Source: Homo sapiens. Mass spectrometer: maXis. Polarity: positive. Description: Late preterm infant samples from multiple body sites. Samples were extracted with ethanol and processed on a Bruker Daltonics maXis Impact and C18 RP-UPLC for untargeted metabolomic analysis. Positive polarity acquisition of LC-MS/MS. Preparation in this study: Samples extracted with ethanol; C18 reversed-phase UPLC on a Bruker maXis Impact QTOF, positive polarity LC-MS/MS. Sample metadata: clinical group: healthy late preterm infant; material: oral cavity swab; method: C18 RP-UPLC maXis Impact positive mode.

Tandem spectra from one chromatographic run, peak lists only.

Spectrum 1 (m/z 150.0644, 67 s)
m/z (Th)	106.0412	105.0361	95.0504	77.0397
I	0.076	1.000	0.265	0.192

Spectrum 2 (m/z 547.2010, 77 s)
m/z (Th)	338.1117	337.1087	233.0817
I	0.188	1.000	0.125

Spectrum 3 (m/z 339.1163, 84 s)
m/z (Th)	339.1144	337.1090	215.0258	168.9976	163.0770	149.0623	105.0353
I	0.060	1.000	0.104	0.050	0.224	0.051	0.477

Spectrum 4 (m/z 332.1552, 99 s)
m/z (Th)	150.0658	149.0621	105.0357
I	0.104	1.000	0.233

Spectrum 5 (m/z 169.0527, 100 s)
m/z (Th)	141.0579	126.0340	124.0157	112.0104	111.0092	109.0659	109.0305	102.9738	84.9615	68.9987
I	0.336	0.232	0.040	0.050	1.000	0.060	0.093	0.044	0.195	0.123

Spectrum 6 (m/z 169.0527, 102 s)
m/z (Th)	169.0530	142.0624	141.0561	126.0331	124.0170	112.0128	111.0465	111.0095	84.9606	68.9993
I	0.033	0.039	0.260	0.333	0.040	0.041	0.041	1.000	0.115	0.189

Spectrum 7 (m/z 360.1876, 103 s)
m/z (Th)	215.0246	197.0154	181.0533	164.0818	163.0783	163.0321	106.0397	105.0358
I	0.060	0.031	0.078	0.109	1.000	0.038	0.113	0.766

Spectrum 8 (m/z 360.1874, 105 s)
m/z (Th)	215.0261	181.0538	164.0808	163.0788	106.0390	105.0350
I	0.038	0.113	0.030	1.000	0.036	0.604

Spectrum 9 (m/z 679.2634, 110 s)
m/z (Th)	367.1491	366.1464	365.1428	338.1130	337.1120
I	0.030	0.228	1.000	0.085	0.548

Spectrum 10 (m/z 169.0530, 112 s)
m/z (Th)	141.0577	126.0336	125.0210	124.0180	112.0128	111.0097	84.9620	81.0346	69.0001
I	0.385	0.284	0.031	0.078	0.081	1.000	0.087	0.037	0.170

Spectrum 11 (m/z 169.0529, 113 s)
m/z (Th)	141.0578	126.0341	124.0172	112.0144	111.0105	97.0298	96.0225	84.9621	81.0366	68.9987
I	0.227	0.301	0.060	0.048	1.000	0.037	0.065	0.075	0.042	0.137

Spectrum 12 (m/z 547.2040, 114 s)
m/z (Th)	338.1150	337.1108	233.0821
I	0.167	1.000	0.132

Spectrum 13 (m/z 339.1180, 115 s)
m/z (Th)	339.1204	337.1117	215.0267	171.1062	169.0000	163.0794	149.0639	105.0362
I	0.042	1.000	0.069	0.052	0.039	0.206	0.080	0.341

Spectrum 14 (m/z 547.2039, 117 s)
m/z (Th)	338.1139	337.1113	233.0839
I	0.200	1.000	0.136

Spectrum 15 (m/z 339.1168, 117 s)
m/z (Th)	337.1115	337.0592	261.0357	233.0923	216.0293	215.0287	163.0804	105.0367
I	1.000	0.037	0.038	0.043	0.037	0.103	0.177	0.299

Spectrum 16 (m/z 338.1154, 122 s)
m/z (Th)	338.1153	285.0714	215.0277	197.0148	149.0625	105.0372
I	1.000	0.217	0.573	0.254	0.338	0.403

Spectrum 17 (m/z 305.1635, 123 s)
m/z (Th)	305.1637	215.0260	197.0186	181.0681	153.0767	138.0661	137.0628	122.0388	105.0359	94.0433
I	1.000	0.013	0.015	0.025	0.012	0.019	0.289	0.033	0.022	0.012

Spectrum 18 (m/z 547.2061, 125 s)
m/z (Th)	339.1147	338.1147	337.1121	233.0833
I	0.030	0.182	1.000	0.135

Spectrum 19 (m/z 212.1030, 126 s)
m/z (Th)	150.0640	149.0625	139.1252	106.0398	105.0365	95.0508	77.0411
I	0.066	0.518	0.044	0.157	1.000	0.084	0.038

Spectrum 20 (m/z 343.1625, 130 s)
m/z (Th)	185.0855	164.0828	163.0787	154.0663	153.0586	149.0628	125.0630	106.0386	105.0359
I	0.167	0.094	0.951	0.072	0.167	0.056	0.054	0.043	1.000

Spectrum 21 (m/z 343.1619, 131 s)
m/z (Th)	215.0269	185.0854	164.0829	163.0795	154.0654	153.0586	149.0631	125.0622	106.0400	105.0359
I	0.031	0.313	0.089	0.849	0.072	0.174	0.036	0.049	0.071	1.000

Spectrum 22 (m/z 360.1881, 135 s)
m/z (Th)	215.0309	185.0843	181.0544	164.0831	163.0800	149.0650	106.0395	105.0360
I	0.030	0.039	0.161	0.064	1.000	0.043	0.060	0.647

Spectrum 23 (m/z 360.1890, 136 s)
m/z (Th)	215.0282	185.0833	181.0533	164.0826	163.0797	155.0749	149.0632	106.0399	105.0369
I	0.039	0.034	0.156	0.117	1.000	0.030	0.030	0.087	0.526

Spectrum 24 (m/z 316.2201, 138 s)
m/z (Th)	316.2193	150.0675	149.0636	123.1204	106.0401	105.0365	102.0941
I	0.037	0.130	1.000	0.084	0.048	0.395	0.219

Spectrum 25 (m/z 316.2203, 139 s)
m/z (Th)	316.2196	150.0675	149.0639	123.1203	115.0420	106.0406	105.0365	102.0941
I	0.061	0.129	1.000	0.089	0.049	0.030	0.404	0.331

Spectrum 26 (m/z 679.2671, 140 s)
m/z (Th)	366.1482	365.1458	338.1158	337.1129
I	0.242	1.000	0.092	0.500

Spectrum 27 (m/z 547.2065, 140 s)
m/z (Th)	339.1195	338.1173	337.1132	233.0849
I	0.034	0.176	1.000	0.148

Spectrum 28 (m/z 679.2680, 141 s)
m/z (Th)	367.1511	366.1498	365.1454	338.1159	337.1132
I	0.043	0.178	1.000	0.115	0.517

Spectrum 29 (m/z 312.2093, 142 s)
m/z (Th)	150.0665	149.0638	123.1208	105.0362	102.0941
I	0.038	1.000	0.052	0.361	0.125

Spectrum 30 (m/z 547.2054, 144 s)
m/z (Th)	339.1169	338.1171	337.1136	233.0848
I	0.030	0.217	1.000	0.142

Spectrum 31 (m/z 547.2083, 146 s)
m/z (Th)	338.1174	337.1135	233.0842
I	0.192	1.000	0.131

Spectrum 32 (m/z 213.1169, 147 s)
m/z (Th)	167.0747	150.0668	149.0639	135.0872	123.0455	107.0522	106.0408	105.0371	95.0525	77.0411
I	0.141	0.052	0.457	0.044	0.044	0.081	0.099	1.000	0.111	0.061

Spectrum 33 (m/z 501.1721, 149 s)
m/z (Th)	501.1723	471.1256	403.0988	317.0925	285.0706	268.0763	189.0111	186.0916	185.0867	153.0599
I	1.000	0.020	0.029	0.030	0.017	0.025	0.016	0.019	0.126	0.020

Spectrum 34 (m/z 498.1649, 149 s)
m/z (Th)	227.0966	209.0863	197.0858	194.0630	186.0888	185.0863	170.0610	154.0659	153.0599	115.0428
I	0.077	0.078	0.073	0.052	0.075	1.000	0.067	0.059	0.183	0.038

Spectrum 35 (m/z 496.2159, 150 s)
m/z (Th)	259.0723	227.0976	209.0870	197.0866	194.0630	186.0898	185.0861	170.0632	154.0673	153.0589
I	0.056	0.092	0.098	0.112	0.055	0.114	1.000	0.069	0.070	0.158

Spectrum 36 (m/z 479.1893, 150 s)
m/z (Th)	281.1103	263.1003	251.1335	251.0982	227.0976	209.0870	197.0869	194.0625	185.0861	167.0751
I	0.262	0.324	0.532	0.254	0.639	1.000	0.754	0.671	0.771	0.458

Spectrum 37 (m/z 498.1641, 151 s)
m/z (Th)	227.0971	209.0875	197.0870	194.0624	186.0889	185.0863	170.0624	154.0662	153.0589	115.0420
I	0.063	0.088	0.086	0.054	0.095	1.000	0.062	0.052	0.214	0.044

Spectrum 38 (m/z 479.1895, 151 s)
m/z (Th)	281.1107	263.0987	251.1317	251.0979	227.0975	209.0866	197.0877	194.0620	185.0869	167.0757
I	0.362	0.472	0.339	0.290	0.593	1.000	0.954	0.723	0.928	0.522

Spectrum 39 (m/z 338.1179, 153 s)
m/z (Th)	338.1180	215.0293	149.0619	106.0363	105.0375
I	1.000	0.345	0.165	0.178	0.640

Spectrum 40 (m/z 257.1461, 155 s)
m/z (Th)	165.0964	163.0811	138.0681	137.0643	133.0689	122.0404	105.0738	105.0375	103.0579	79.0580
I	0.116	0.049	0.095	1.000	0.311	0.089	0.302	0.091	0.058	0.032

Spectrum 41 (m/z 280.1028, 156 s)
m/z (Th)	213.1203	204.0504	186.0394	156.0164	125.0936	124.0909	122.0753	110.0641	108.0480	92.0527
I	0.205	0.610	0.124	0.489	0.080	1.000	0.086	0.066	0.625	0.378

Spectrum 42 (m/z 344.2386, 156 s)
m/z (Th)	327.2146	283.1860	177.1180	164.0850	163.0812	134.0950	133.0905	106.0404	105.0368	89.0629
I	0.112	0.058	0.172	0.099	1.000	0.061	0.795	0.086	0.986	0.938

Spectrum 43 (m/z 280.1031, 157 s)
m/z (Th)	213.1205	204.0504	186.0392	156.0167	125.0936	124.0910	122.0754	110.0638	108.0481	92.0529
I	0.193	0.597	0.125	0.481	0.080	1.000	0.082	0.066	0.594	0.361

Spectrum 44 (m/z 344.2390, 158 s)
m/z (Th)	327.2153	177.1192	164.0858	163.0807	133.0902	106.0427	105.0373	95.0527	89.0628	77.0434
I	0.056	0.112	0.138	0.858	0.385	0.084	1.000	0.039	0.652	0.034

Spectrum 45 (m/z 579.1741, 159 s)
m/z (Th)	366.1517	365.1489	338.1233	337.1156	303.0771	302.0857	301.0825	267.1649
I	0.052	0.078	0.035	0.144	0.051	0.149	1.000	0.048

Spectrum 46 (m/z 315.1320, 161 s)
m/z (Th)	150.0676	149.0644	105.0369
I	0.108	1.000	0.399

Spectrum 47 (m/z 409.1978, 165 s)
m/z (Th)	409.1980	392.2162	391.2058	276.1560	267.0636	149.0625	95.0899
I	1.000	0.058	0.387	0.031	0.042	0.038	0.030

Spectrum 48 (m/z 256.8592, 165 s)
m/z (Th)	202.1139	145.0542	137.0638	123.1209	105.0376	103.0974	102.0948	99.0464	84.0848	81.0732
I	0.250	0.261	0.065	0.313	0.171	0.073	1.000	0.085	0.210	0.224

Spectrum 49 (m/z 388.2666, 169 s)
m/z (Th)	371.2404	327.2080	283.1848	177.1179	174.1165	134.0930	133.0909	90.0660	89.0626	87.0465
I	0.195	0.053	0.049	0.364	0.034	0.067	1.000	0.056	0.810	0.068

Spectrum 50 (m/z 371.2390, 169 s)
m/z (Th)	245.0775	227.0681	205.0438	187.0331	177.1185	149.0654	133.0908	105.0366	89.0630	84.9640
I	0.106	0.216	0.153	0.147	0.214	0.186	0.867	0.110	1.000	0.198

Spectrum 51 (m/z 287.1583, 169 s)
m/z (Th)	195.1076	180.0827	168.0815	167.0762	163.0816	154.0672	136.0872	135.0846	107.0530	105.0729
I	0.135	0.077	0.097	1.000	0.315	0.063	0.064	0.191	0.267	0.080

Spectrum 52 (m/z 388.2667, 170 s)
m/z (Th)	371.2391	283.1855	177.1179	161.1382	137.0989	134.0949	133.0903	123.0860	90.0657	89.0631
I	0.083	0.037	0.200	0.037	0.076	0.049	0.883	0.032	0.048	1.000

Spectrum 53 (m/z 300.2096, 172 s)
m/z (Th)	245.1584	216.1309	202.1141	159.0716	145.0543	143.0993	123.1209	102.0947	99.0471	81.0734
I	0.443	0.960	1.000	0.622	0.599	0.708	0.275	0.350	0.420	0.247

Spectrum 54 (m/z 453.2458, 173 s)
m/z (Th)	453.2453	451.2277	437.2423	436.2368	435.2333	251.1355	215.0284	181.0520	149.0659	105.0379
I	1.000	0.194	0.041	0.100	0.513	0.035	0.044	0.035	0.057	0.063

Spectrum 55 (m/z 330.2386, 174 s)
m/z (Th)	330.2384	150.0677	149.0650	142.1265	123.1207	116.1111	115.0424	105.0370	84.0835	81.0733
I	0.089	0.073	1.000	0.034	0.144	0.446	0.059	0.286	0.044	0.044

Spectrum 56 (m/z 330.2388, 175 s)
m/z (Th)	150.0681	149.0651	123.1214	116.1109	105.0373
I	0.043	1.000	0.060	0.165	0.234

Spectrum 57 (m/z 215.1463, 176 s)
m/z (Th)	197.0208	172.1379	155.1328	154.1273	137.1022	136.1176	119.0902	109.1056	93.0751	91.0565
I	0.083	0.099	0.085	1.000	0.175	0.157	0.115	0.210	0.103	0.099

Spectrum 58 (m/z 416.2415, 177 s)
m/z (Th)	416.2415	217.1333	216.1306	202.1158	159.0710	145.0542	123.1211	115.0438	102.0958	99.0475
I	0.151	0.086	1.000	0.192	0.265	0.070	0.244	0.062	0.060	0.093

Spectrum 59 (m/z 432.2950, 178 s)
m/z (Th)	415.2680	371.2399	249.0720	231.0639	221.1454	177.1189	134.0952	133.0905	90.0660	89.0632
I	0.153	0.056	0.051	0.046	0.063	0.294	0.078	1.000	0.053	0.919

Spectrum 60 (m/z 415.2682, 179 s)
m/z (Th)	239.1343	228.1294	216.1322	202.1145	177.1188	159.0708	145.0549	133.0907	123.1208	89.0637
I	0.091	0.083	0.247	1.000	0.107	0.094	0.349	0.453	0.181	0.715

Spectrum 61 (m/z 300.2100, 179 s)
m/z (Th)	231.0617	216.1307	202.1147	159.0712	145.0546	123.1215	115.0435	102.0952	84.0842	81.0729
I	0.177	0.333	0.978	0.258	0.450	0.530	0.143	1.000	0.150	0.209

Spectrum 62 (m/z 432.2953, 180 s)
m/z (Th)	415.2656	249.0723	231.0651	213.0522	209.0018	177.1186	133.0904	105.0373	89.0632	87.0476
I	0.118	0.229	0.182	0.082	0.057	0.267	0.860	0.166	1.000	0.085

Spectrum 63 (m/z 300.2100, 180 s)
m/z (Th)	249.0715	231.0615	216.1306	202.1151	159.0702	145.0549	123.1217	102.0952	84.0839	81.0739
I	0.242	0.284	0.261	1.000	0.186	0.602	0.450	0.839	0.201	0.219

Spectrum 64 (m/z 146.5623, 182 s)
m/z (Th)	105.0738	105.0386	95.0530	77.0418
I	0.035	1.000	0.325	0.264

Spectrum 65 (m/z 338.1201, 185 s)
m/z (Th)	338.1197	259.1165	233.0774	215.0292	179.0071	163.0793	105.0368
I	1.000	0.185	0.176	0.317	0.183	0.243	0.433

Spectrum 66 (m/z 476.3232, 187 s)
m/z (Th)	459.2969	267.1666	233.0842	221.1461	216.1320	177.1188	134.0951	133.0909	90.0671	89.0635
I	0.135	0.041	0.061	0.044	0.053	0.308	0.080	1.000	0.049	0.765

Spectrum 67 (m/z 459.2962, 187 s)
m/z (Th)	249.1217	233.0815	177.1191	167.0771	149.0658	133.0907	107.0734	105.0351	90.0668	89.0632
I	0.067	0.073	0.183	0.053	0.097	0.784	0.063	0.073	0.057	1.000

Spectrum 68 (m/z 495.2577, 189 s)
m/z (Th)	495.2590	437.2509	337.1177	267.1671	251.1338	249.0824	185.0871	181.0546	151.0441	133.0703
I	1.000	0.134	0.078	0.716	0.061	0.249	0.078	0.116	0.104	0.067

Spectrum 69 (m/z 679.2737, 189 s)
m/z (Th)	367.1559	366.1516	365.1491	365.0971	338.1195	337.1172
I	0.039	0.201	1.000	0.033	0.077	0.498

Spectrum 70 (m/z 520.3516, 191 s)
m/z (Th)	504.3268	503.3267	337.1140	221.1469	178.1225	177.1187	175.1030	133.0912	89.0636	87.0476
I	0.049	0.153	0.071	0.068	0.046	0.360	0.045	1.000	0.669	0.051

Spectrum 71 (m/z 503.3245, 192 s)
m/z (Th)	285.0733	267.1652	265.1490	261.1193	215.0287	177.1185	134.0944	133.0911	89.0637	87.0492
I	0.052	0.108	0.056	0.053	0.065	0.222	0.073	1.000	0.880	0.056

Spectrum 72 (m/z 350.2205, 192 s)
m/z (Th)	216.1318	215.0321	202.1152	159.0703	153.0608	145.0553	143.0996	125.0643	123.1218	105.0384
I	0.277	0.100	1.000	0.209	0.252	0.535	0.173	0.103	0.339	0.179

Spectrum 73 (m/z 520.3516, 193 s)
m/z (Th)	503.3287	337.1188	283.1608	221.1481	177.1186	134.0934	133.0907	131.0770	89.0637	87.0484
I	0.140	0.082	0.046	0.077	0.380	0.088	1.000	0.043	0.845	0.070

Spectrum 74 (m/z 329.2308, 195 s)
m/z (Th)	329.2303	175.1255	158.0990	155.1125	149.0653	137.1010	116.0748	109.1050	105.0379	95.0891
I	0.368	0.418	0.161	0.729	1.000	0.119	0.099	0.079	0.329	0.130

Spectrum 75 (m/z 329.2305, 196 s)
m/z (Th)	329.2309	202.1165	175.1263	158.0975	155.1128	151.0809	149.0652	137.0647	105.0375	95.0901
I	0.115	0.069	0.134	0.061	0.236	0.060	1.000	0.087	0.295	0.061

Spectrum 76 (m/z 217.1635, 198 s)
m/z (Th)	217.1628	215.0320	157.1283	142.1285	124.1180	114.1320	107.0904	105.0400	97.0687	85.0443
I	0.162	0.281	0.619	1.000	0.157	0.676	0.168	0.191	0.222	0.643

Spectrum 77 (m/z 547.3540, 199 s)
m/z (Th)	338.1212	337.1185	319.1231	307.1623	233.0860	217.1648	177.1187	134.0942	133.0915	89.0635
I	0.255	1.000	0.031	0.047	0.119	0.060	0.128	0.032	0.372	0.351

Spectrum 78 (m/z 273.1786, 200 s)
m/z (Th)	273.1778	215.0301	197.0183	185.0578	151.0782	133.1045	131.0934	125.0754	116.9896	105.0379
I	1.000	0.183	0.080	0.046	0.056	0.064	0.059	0.052	0.051	0.145

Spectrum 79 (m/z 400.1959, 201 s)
m/z (Th)	400.1955	336.2328	302.1470	301.1424	246.1478	215.0322	214.1558	171.0978	149.0691	105.0386
I	1.000	0.204	0.098	0.259	0.088	0.179	0.343	0.097	0.069	0.203

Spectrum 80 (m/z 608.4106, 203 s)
m/z (Th)	608.4098	591.3816	365.1518	268.1709	267.1679	221.1478	177.1200	134.0954	133.0917	89.0639
I	0.068	0.176	0.150	0.098	0.876	0.089	0.419	0.081	1.000	0.600

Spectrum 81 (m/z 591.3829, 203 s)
m/z (Th)	346.1285	337.1221	301.1468	275.1008	267.1696	181.0569	177.1183	133.0914	89.0645	87.0482
I	0.070	0.113	0.074	0.326	0.223	0.070	0.283	1.000	0.681	0.073

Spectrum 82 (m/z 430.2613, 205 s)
m/z (Th)	430.2603	242.1481	217.1357	216.1322	176.0999	159.0723	123.1213	115.0439	102.0956	99.0481
I	0.102	0.056	0.130	1.000	0.043	0.296	0.183	0.142	0.071	0.056

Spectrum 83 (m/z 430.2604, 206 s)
m/z (Th)	430.2572	242.1485	217.1347	216.1320	159.0719	123.1226	115.0441	102.0954	99.0487	81.0744
I	0.098	0.050	0.143	1.000	0.383	0.228	0.164	0.085	0.064	0.052

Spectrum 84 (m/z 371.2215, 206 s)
m/z (Th)	191.1505	173.1388	149.1385	138.1059	137.1017	135.0859	134.1101	133.1068	121.1065	107.0902
I	0.290	0.085	0.283	0.082	0.855	0.272	0.108	1.000	0.093	0.126

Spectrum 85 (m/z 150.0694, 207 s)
m/z (Th)	106.0423	105.0391	95.0532	77.0426
I	0.078	1.000	0.362	0.186

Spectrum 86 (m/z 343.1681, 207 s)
m/z (Th)	197.0161	191.0448	181.0581	164.0858	163.0823	147.0435	106.0406	105.0379	95.0525
I	0.030	0.035	0.088	0.125	1.000	0.056	0.054	0.929	0.037

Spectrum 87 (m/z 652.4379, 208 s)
m/z (Th)	652.4383	635.4079	339.1234	338.1218	337.1186	177.1196	133.0918	89.0642
I	0.035	0.069	0.031	0.175	1.000	0.141	0.316	0.188

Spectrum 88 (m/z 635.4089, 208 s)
m/z (Th)	633.2748	337.1196	323.1583	321.1451	319.1700	291.1324	177.1206	133.0914	131.0760	89.0639
I	0.112	0.370	0.188	0.425	0.100	0.097	0.290	1.000	0.141	0.878

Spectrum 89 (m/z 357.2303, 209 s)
m/z (Th)	216.1323	202.1165	163.0827	159.0732	145.0560	143.1007	123.1218	115.0448	105.0380	99.0481
I	1.000	0.851	0.585	0.569	0.319	0.511	0.455	0.273	0.597	0.202

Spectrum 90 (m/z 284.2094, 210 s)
m/z (Th)	252.1820	234.1711	224.1830	215.0317	206.1740	197.0189	139.1196	137.1008	125.0675	114.0713
I	1.000	0.318	0.152	0.228	0.375	0.112	0.193	0.114	0.110	0.621

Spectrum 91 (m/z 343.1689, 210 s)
m/z (Th)	341.1720	263.0920	253.1632	245.0794	181.0563	164.0860	163.0831	106.0429	105.0380
I	0.041	0.063	0.036	0.063	0.033	0.132	1.000	0.032	0.981

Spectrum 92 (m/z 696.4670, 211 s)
m/z (Th)	696.4661	680.4448	679.4388	221.1479	177.1198	175.1038	134.0948	133.0919	131.0759	89.0636
I	0.155	0.066	0.242	0.118	0.469	0.068	0.067	1.000	0.075	0.500

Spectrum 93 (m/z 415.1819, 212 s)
m/z (Th)	415.1825	281.1017	264.0962	263.0914	246.0834	245.0803	227.0685	209.0574	189.0524	173.0665
I	0.077	0.057	0.101	1.000	0.079	0.830	0.247	0.061	0.057	0.031

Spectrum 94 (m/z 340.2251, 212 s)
m/z (Th)	338.1224	267.1682	181.0589	163.0827	162.0765	149.0651	133.0932	105.0379	89.0637	73.0332
I	0.134	0.075	0.080	1.000	0.071	0.071	0.150	0.947	0.185	0.119

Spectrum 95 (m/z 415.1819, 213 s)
m/z (Th)	415.1805	281.1046	264.0962	263.0916	246.0853	245.0804	227.0693	209.0570	163.0448	149.0654
I	0.080	0.109	0.115	0.993	0.084	1.000	0.305	0.081	0.062	0.042

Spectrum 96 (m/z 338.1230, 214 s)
m/z (Th)	338.1221	267.1646	215.0307	163.0814	149.0662	123.0875	105.0385	89.0636
I	1.000	0.615	0.503	0.270	0.405	0.319	0.803	0.260

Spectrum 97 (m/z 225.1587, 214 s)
m/z (Th)	207.1479	159.0046	149.1035	135.0852	123.0855	121.0711	116.9914	109.0702	99.0489	98.9795
I	1.000	0.287	0.491	0.216	0.597	0.228	0.298	0.216	0.216	0.449

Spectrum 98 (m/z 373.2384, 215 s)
m/z (Th)	211.1790	193.1677	175.1563	151.1555	137.1024	135.1230	133.1068	123.0855	109.1062	95.0893
I	0.737	0.890	0.476	0.348	0.306	1.000	0.174	0.170	0.753	0.162

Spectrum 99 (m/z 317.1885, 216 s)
m/z (Th)	187.1202	161.1037	150.0699	149.0666	147.0870	145.0716	133.0709	108.0577	107.0542	105.0387
I	0.080	0.037	0.054	0.603	0.113	0.067	0.235	0.066	1.000	0.253

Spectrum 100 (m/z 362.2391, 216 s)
m/z (Th)	291.1055	268.1096	177.0130	164.0857	163.0831	133.0928	107.0538	105.0385	89.0644	73.0338
I	0.088	0.075	0.083	0.121	1.000	0.203	0.283	0.770	0.242	0.072
